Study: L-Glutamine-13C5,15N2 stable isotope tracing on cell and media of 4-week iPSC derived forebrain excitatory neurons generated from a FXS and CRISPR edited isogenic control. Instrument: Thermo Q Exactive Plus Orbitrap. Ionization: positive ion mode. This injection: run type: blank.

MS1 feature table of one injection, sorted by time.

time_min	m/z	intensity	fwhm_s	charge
10.03	146.044	1.9e5	27	-
10.03	409.186	1.2e5	16	-
10.03	121.076	6.5e4	40	-
10.06	347.121	7.0e5	14	1
10.06	82.066	1.4e5	23	-
10.06	375.111	1.3e5	14	-
10.06	150.091	7.9e4	23	-
10.06	122.060	5.3e4	14	-
10.06	74.475	5.0e4	20	-
10.08	140.082	3.6e5	65	-
10.08	661.287	1.8e5	10	-
10.08	211.105	1.7e5	12	-
10.08	123.092	1.5e5	36	-
10.08	129.074	1.1e5	26	-
10.08	542.235	1.1e5	14	-
10.08	271.114	1.1e5	10	-
10.08	369.094	9.7e4	12	-
10.08	162.097	9.0e4	39	-
10.08	168.102	8.5e4	22	-
10.08	111.075	7.7e4	43	-
10.08	160.181	7.6e4	35	-
10.08	80.678	7.0e4	12	-
10.08	228.123	6.5e4	80	-
10.10	130.098	7.0e5	20	-
10.10	353.129	6.4e5	14	1
10.10	95.061	5.1e5	159	-
10.10	234.077	3.9e5	36	-
10.10	70.066	3.9e5	128	-
10.10	195.161	3.3e5	12	-
10.10	153.113	1.5e5	20	-
10.10	312.173	9.7e4	13	-
10.10	81.034	9.1e4	14	-
10.10	127.123	8.5e4	27	-
10.10	195.113	8.5e4	86	-
10.10	164.107	6.3e4	32	-
10.13	353.117	1.7e5	22	-
10.13	140.071	8.8e4	29	-
10.13	82.014	7.4e4	39	-
10.13	340.111	7.2e4	28	-
10.13	162.113	6.7e4	73	-
10.13	119.061	5.0e4	28	-
10.15	624.300	1.2e5	28	-
10.15	393.109	7.9e4	10	-
10.15	200.164	3.9e4	13	-
10.18	565.137	2.3e5	12	-
10.18	587.119	9.9e4	10	-
10.18	128.144	7.5e4	64	-
10.18	302.196	6.2e4	32	-
10.18	400.244	5.8e4	70	-
10.20	365.105	2.3e5	28	-
10.20	175.123	8.8e4	16	-
10.20	293.170	7.3e4	36	-
10.20	94.046	6.7e4	10	-
10.20	381.079	6.7e4	23	-
10.20	185.165	3.7e4	16	-
10.22	201.984	2.1e5	13	-
10.22	235.080	4.6e4	10	-
10.25	395.177	1.7e5	14	-
10.25	245.948	5.1e4	10	-
10.25	167.154	5.1e4	20	-
10.25	93.045	5.0e4	78	-
10.25	191.180	4.6e4	13	-
10.25	135.092	4.4e4	9	-
10.25	175.108	4.1e4	12	-
10.25	231.134	3.9e4	13	-
10.27	295.094	4.7e5	12	1
10.27	464.129	4.2e5	12	1
10.27	487.205	2.0e5	9	-
10.27	313.104	1.2e5	12	-
10.27	188.128	7.6e4	181	-
10.27	457.202	6.6e4	16	-
10.27	81.070	6.1e4	23	-
10.27	163.087	4.1e4	20	-
10.27	429.279	4.1e4	10	-
10.27	291.640	3.8e4	7	-
10.30	486.111	9.1e4	10	-
10.30	451.169	7.5e4	17	-
10.30	182.081	6.4e4	100	-
10.30	172.112	5.3e4	26	-
10.30	175.144	5.0e4	23	-
10.32	128.954	8.3e5	17	-
10.32	134.118	1.6e5	30	-
10.32	179.118	8.8e4	61	-
10.32	130.123	4.3e4	9	-
10.35	203.007	8.9e4	25	-
10.35	259.190	6.5e4	13	-
10.35	284.961	5.0e4	13	-
10.35	103.302	4.6e4	16	-
10.37	128.071	7.3e5	13	-
10.37	435.195	4.8e5	22	1
10.37	120.973	1.5e5	19	-
10.37	164.930	1.3e5	20	-
10.37	223.955	6.6e4	10	-
10.37	181.031	5.8e4	23	-
10.37	161.999	5.0e4	7	-
10.37	168.946	4.8e4	9	-
10.37	221.074	4.2e4	16	-
10.39	98.097	3.9e5	110	-
10.39	233.149	7.9e4	20	-
10.39	226.936	6.8e4	13	-
10.39	260.072	6.2e4	25	-
10.39	202.922	6.0e4	16	-
10.39	127.123	5.8e4	113	-
10.39	162.929	4.6e4	13	-
10.39	223.169	4.2e4	12	-
10.39	173.092	3.8e4	7	-
10.42	144.928	2.3e5	20	-
10.42	178.059	1.7e5	28	-
10.42	186.944	1.5e5	20	-
10.42	335.181	1.3e5	17	-
10.42	142.948	1.1e5	28	-
10.42	234.918	6.7e4	10	-
10.42	300.645	5.3e4	9	-
10.42	238.180	4.8e4	12	-
10.42	147.085	4.5e4	28	-
10.42	201.973	3.9e4	10	-
10.42	200.237	3.9e4	15	-
10.42	133.101	3.5e4	12	-
10.44	220.925	6.2e4	30	-
10.44	136.950	5.0e4	19	-
10.44	84.064	4.7e4	13	-
10.44	200.041	4.6e4	13	-
10.44	234.149	3.4e4	12	-
10.47	122.007	2.0e5	25	-
10.47	168.123	4.7e4	20	-
10.47	286.237	4.1e4	7	-
10.47	75.064	3.7e4	10	-
10.47	78.956	3.4e4	19	-
10.49	317.171	9.3e4	19	-
10.49	155.107	6.6e4	61	-
10.49	135.092	4.1e4	7	-
10.49	202.918	4.1e4	15	-
10.49	237.164	4.0e4	19	-
10.51	215.973	9.2e4	13	-
10.51	499.224	7.1e4	25	-
10.51	191.139	5.9e4	25	-
10.51	235.180	4.5e4	7	-
10.51	167.107	4.2e4	23	-
10.51	173.165	3.9e4	17	-
10.54	217.007	2.5e5	13	-
10.54	196.941	6.8e4	12	-
10.54	174.998	6.7e4	10	-
10.54	421.198	6.0e4	16	-
10.54	255.009	4.6e4	9	-
10.54	105.070	4.1e4	15	-
10.56	156.948	1.9e5	12	-
10.56	94.046	6.7e4	9	-
10.56	172.922	5.8e4	9	-
10.56	232.985	5.6e4	9	-
10.56	211.003	5.4e4	7	-
10.59	287.958	9.9e4	9	-
10.59	278.248	8.5e4	178	-
10.59	268.925	7.5e4	9	-
10.59	168.077	5.5e4	112	-
10.59	443.112	4.8e4	10	-
10.61	134.967	2.2e5	12	-
10.61	195.025	1.8e5	12	-
10.61	175.993	7.3e4	7	-
10.61	281.953	5.7e4	6	-
10.61	159.100	4.9e4	23	-
10.61	268.913	4.3e4	6	-
10.61	236.051	4.3e4	9	-
10.64	132.077	5.9e4	141	-
10.64	185.128	3.6e4	16	-
10.64	340.268	3.1e4	12	-
10.66	263.160	1.1e5	23	-
10.66	273.948	9.6e4	6	-
10.66	126.111	5.0e4	61	-
10.66	232.170	4.8e4	16	-
10.66	208.170	4.7e4	10	-
10.66	215.158	4.4e4	110	-
10.66	182.093	4.2e4	16	-
10.66	117.139	3.5e4	9	-
10.68	280.169	1.5e5	7	-
10.68	280.139	7.7e4	28	-
10.68	180.894	7.5e4	6	-
10.68	137.065	6.0e4	139	-
10.68	127.050	5.5e4	84	-
10.68	195.088	5.1e4	17	-
10.68	300.119	4.7e4	22	-
10.68	168.113	4.6e4	17	-
10.68	223.169	4.0e4	26	-
10.71	205.086	3.9e4	35	-
10.73	282.118	1.2e5	16	-
10.73	257.153	9.1e4	17	-
10.73	218.975	7.2e4	16	-
10.73	163.087	4.2e4	13	-
10.73	209.128	4.2e4	14	-
10.73	122.060	3.8e4	9	-
10.73	297.897	3.7e4	9	-
10.76	142.939	4.9e5	19	-
10.76	353.155	2.5e5	35	1
10.76	285.964	2.0e5	14	-
10.76	309.040	1.2e5	12	-
10.76	164.128	1.1e5	26	-
10.76	158.912	9.1e4	14	-
10.76	213.094	7.0e4	25	-
10.76	177.090	7.0e4	32	-
10.76	212.104	6.8e4	28	-
10.76	220.916	5.8e4	14	-
